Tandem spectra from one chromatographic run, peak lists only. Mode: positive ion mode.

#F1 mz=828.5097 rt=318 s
major (> 25 %): 184.073, 810.590, 824.579. minor (≤ 25 %): 645.487, 651.531, 687.496, 769.475, 806.566, 825.934.

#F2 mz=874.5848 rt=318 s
major (> 25 %): 852.560, 874.578. minor (≤ 25 %): 184.073, 622.407, 649.521, 668.413, 794.538, 815.515, 816.568, 828.549, 834.599.

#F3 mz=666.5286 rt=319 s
major (> 25 %): 623.502, 625.518. minor (≤ 25 %): 293.212, 337.275, 339.289, 367.246, 491.371, 531.405, 613.488, 615.498, 623.401, 625.448, 631.491, 666.528.

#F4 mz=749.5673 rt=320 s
major (> 25 %): 664.465, 723.539. minor (≤ 25 %): 184.074, 364.261, 365.266, 367.244, 385.275, 386.277, 531.400, 540.473, 608.514, 615.501, 623.506, 625.517, 631.493, 651.532, 666.528, 723.418, 723.462.

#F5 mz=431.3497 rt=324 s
major (> 25 %): 195.034, 237.083, 340.357. minor (≤ 25 %): 116.967, 134.975, 165.090, 166.093, 340.319, 431.351.

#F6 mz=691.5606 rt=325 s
major (> 25 %): 575.503, 599.503, 649.515. minor (≤ 25 %): 59.063, 184.072, 209.093, 313.274, 385.276, 631.507, 649.414, 649.454, 691.560.

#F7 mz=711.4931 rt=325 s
major (> 25 %): 184.073, 704.520. minor (≤ 25 %): 575.499, 599.505, 649.517, 691.552, 704.409, 711.495.

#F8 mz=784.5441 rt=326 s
major (> 25 %): 782.558, 784.552. minor (≤ 25 %): 184.073, 341.306, 599.504, 625.517, 641.515, 643.522, 704.513, 764.551, 766.535.

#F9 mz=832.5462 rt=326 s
major (> 25 %): 784.552, 832.555. minor (≤ 25 %): 184.073, 385.273, 448.283, 607.508, 641.517, 643.523, 649.521, 748.528, 766.539, 774.561, 782.548.

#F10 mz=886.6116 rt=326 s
major (> 25 %): 828.551, 832.560, 866.589. minor (≤ 25 %): 184.071, 607.505, 649.520, 701.548, 784.564, 790.539, 806.571, 808.567, 848.583, 886.602.

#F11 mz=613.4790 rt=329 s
major (> 25 %): 429.372, 469.365. minor (≤ 25 %): 165.090, 179.143, 219.139, 277.215, 327.291, 373.319, 401.343, 469.331.

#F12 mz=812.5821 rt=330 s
major (> 25 %): 184.073, 754.538, 804.555, 812.576. minor (≤ 25 %): 626.523, 627.529, 663.502, 671.502, 794.568.

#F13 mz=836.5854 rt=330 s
major (> 25 %): 651.532, 754.539, 778.538, 812.572, 836.573. minor (≤ 25 %): 184.073, 625.526, 626.522, 627.529, 650.517, 671.501, 769.484, 777.452, 794.569, 804.556, 818.565.

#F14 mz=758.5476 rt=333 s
major (> 25 %): 184.073, 617.513, 742.539, 750.525. minor (≤ 25 %): 185.076, 277.217, 575.502, 601.505, 609.487, 692.521, 728.528, 740.522.

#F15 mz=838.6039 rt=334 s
major (> 25 %): 780.553. minor (≤ 25 %): 184.073.

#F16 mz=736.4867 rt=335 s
major (> 25 %): 184.074, 730.539. minor (≤ 25 %): 595.471, 736.493.

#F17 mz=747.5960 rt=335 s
major (> 25 %): 184.073, 595.473, 730.537, 736.495, 747.601. minor (≤ 25 %): 364.262, 365.266, 383.260, 384.260, 465.345, 551.503, 729.587, 736.415, 736.594.

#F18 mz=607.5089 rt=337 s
major (> 25 %): 385.277, 607.503. minor (≤ 25 %): 67.056, 81.068, 83.088, 135.115, 149.096, 149.131, 181.102, 184.074, 185.127, 201.169, 217.020, 279.269, 313.278, 364.259, 385.247, 439.215, 568.300, 568.336, 568.359, 589.486.

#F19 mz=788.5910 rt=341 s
major (> 25 %): 647.502, 730.538, 768.552. minor (≤ 25 %): 184.073, 627.525, 770.553.

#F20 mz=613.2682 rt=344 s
major (> 25 %): 483.419, 613.274. minor (≤ 25 %): 149.132, 161.134, 163.150, 175.147, 183.114, 184.078, 187.145, 189.163, 191.177, 201.175, 217.198, 225.166, 227.180, 239.242, 259.246, 263.201, 269.227, 271.242, 311.238, 313.289, 355.334, 368.202, 447.390, 465.390, 465.411, 483.251.

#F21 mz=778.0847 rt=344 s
major (> 25 %): 184.073, 465.403, 483.415, 613.501. minor (≤ 25 %): 159.122, 185.133, 205.158, 205.191, 227.180, 239.243, 247.200, 273.256, 367.189, 465.319, 465.431, 465.471, 483.343, 483.360, 483.433, 595.459, 613.212, 613.257, 613.281, 613.317, 613.468, 719.458, 719.559, 757.546.

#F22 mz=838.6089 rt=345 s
major (> 25 %): 184.074, 653.541, 780.555. minor (≤ 25 %): 651.534, 652.538, 830.570.

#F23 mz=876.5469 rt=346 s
major (> 25 %): 651.534, 854.570. minor (≤ 25 %): 184.074, 671.492, 792.553.

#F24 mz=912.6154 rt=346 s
major (> 25 %): 651.535, 652.539, 854.569, 876.569. minor (≤ 25 %): 184.073, 693.485, 718.540, 792.552, 818.585.

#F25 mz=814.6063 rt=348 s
major (> 25 %): 184.074, 756.554. minor (≤ 25 %): 673.511, 814.600.

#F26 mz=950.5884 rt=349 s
major (> 25 %): 756.554, 950.586. minor (≤ 25 %): 184.073, 651.533, 852.556, 855.575, 911.568, 913.586, 928.540, 928.618.

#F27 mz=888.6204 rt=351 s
major (> 25 %): 628.537, 830.570. minor (≤ 25 %): 184.072, 341.305, 342.308, 603.533, 627.533, 880.585.

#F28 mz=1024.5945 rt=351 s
major (> 25 %): 628.537, 830.566, 888.572. minor (≤ 25 %): 184.072, 341.305, 342.308, 627.532, 1024.598.

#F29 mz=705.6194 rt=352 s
major (> 25 %): 184.074, 185.077, 627.534. minor (≤ 25 %): 186.078, 341.306, 687.569, 703.352.

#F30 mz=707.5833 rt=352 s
major (> 25 %): 184.074, 705.582. minor (≤ 25 %): 185.077, 186.078, 627.534, 704.578.

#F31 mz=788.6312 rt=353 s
major (> 25 %): 647.502. minor (≤ 25 %): 263.238, 337.275, 354.280, 385.274, 603.535, 645.459, 648.578, 648.974, 649.181, 786.029.

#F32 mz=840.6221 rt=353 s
major (> 25 %): 627.535, 782.569. minor (≤ 25 %): 184.074, 341.306, 647.504, 671.503, 812.543, 840.620.

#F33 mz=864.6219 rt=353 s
major (> 25 %): 806.568. minor (≤ 25 %): 184.073, 651.534, 782.568, 850.573, 864.622.

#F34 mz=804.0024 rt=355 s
major (> 25 %): 649.509, 745.556, 790.530. minor (≤ 25 %): 184.073, 604.540, 605.542, 647.501, 648.507, 782.571, 783.566, 789.521.

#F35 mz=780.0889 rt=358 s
major (> 25 %): 184.073, 768.554.

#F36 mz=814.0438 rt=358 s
major (> 25 %): 627.535, 628.538, 768.553, 780.554. minor (≤ 25 %): 184.073, 341.307, 342.309, 502.331, 779.543, 796.551.

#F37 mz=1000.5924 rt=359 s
major (> 25 %): 806.570, 818.570. minor (≤ 25 %): 184.073.

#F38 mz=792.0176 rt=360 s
major (> 25 %): 184.074, 650.520, 729.590, 733.554. minor (≤ 25 %): 369.353, 370.356, 404.389, 405.393, 605.542, 649.515, 711.585, 732.555.

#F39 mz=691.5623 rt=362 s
major (> 25 %): 369.353, 623.503. minor (≤ 25 %): 59.062, 184.072, 337.278, 368.186, 576.499, 691.563.

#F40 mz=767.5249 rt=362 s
major (> 25 %): 623.504, 764.524. minor (≤ 25 %): 184.073, 337.274, 625.511, 626.513, 767.536.

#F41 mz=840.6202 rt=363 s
major (> 25 %): 184.073, 782.569, 814.574. minor (≤ 25 %): 654.555, 655.558, 673.517, 756.553.

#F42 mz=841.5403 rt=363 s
major (> 25 %): 184.073, 782.571, 783.574, 814.576. minor (≤ 25 %): 653.552, 654.555, 655.557, 656.559, 673.518, 699.542.

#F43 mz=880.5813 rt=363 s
major (> 25 %): 184.073, 782.572, 783.573, 794.565, 852.605, 880.582. minor (≤ 25 %): 603.526, 625.517, 627.538, 628.543, 651.536, 653.547, 654.545, 655.560, 667.564, 766.541, 780.550, 781.559, 792.567, 814.577, 820.541, 840.577, 841.569, 841.624, 852.684, 862.582, 877.817.

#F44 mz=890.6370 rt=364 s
major (> 25 %): 184.073, 630.554, 832.585, 852.603, 880.579, 890.633. minor (≤ 25 %): 550.340, 625.524, 627.537, 628.543, 629.552, 652.552, 653.529, 653.556, 655.580, 667.546, 754.542, 766.540, 782.573, 783.576, 794.571, 814.565, 834.610, 840.622, 841.565, 841.617.

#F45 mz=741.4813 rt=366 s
major (> 25 %): 599.503, 600.507.

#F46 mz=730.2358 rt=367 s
major (> 25 %): 184.074. minor (≤ 25 %): 185.077.

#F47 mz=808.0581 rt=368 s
major (> 25 %): 184.074, 185.076. minor (≤ 25 %): 86.099, 125.001, 805.020.

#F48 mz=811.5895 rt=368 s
major (> 25 %): 184.074, 809.583, 811.590. minor (≤ 25 %): 185.077, 186.078.

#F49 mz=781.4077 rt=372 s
major (> 25 %): 184.073, 758.568. minor (≤ 25 %): 146.983, 185.080, 478.328, 496.342, 575.500, 598.495, 722.481, 759.567, 760.585.

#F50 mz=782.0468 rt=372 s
major (> 25 %): 184.073. minor (≤ 25 %): 598.488, 722.479, 758.570, 759.576, 780.104.

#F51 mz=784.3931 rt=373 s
major (> 25 %): 184.073, 185.076. minor (≤ 25 %): 186.078, 782.092, 782.568.

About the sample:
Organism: Rattus norvegicus
Preparation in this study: Lipid extraction from supraspinatus muscle.
Study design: Rats received bilateral rotator cuff tears of the supraspinatus muscle. Muscle lipidomes were profiled at 0, 10, 30 and 60 days after surgery to follow changes over time.
Material: supraspinatus muscle
Setting: left shoulder
Time: 0 days after surgery
Health: rotator cuff tear
Data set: Metabolomics Workbench ST000666 - GNPS - Rat Rotator Cuff Lipidomics
MassIVE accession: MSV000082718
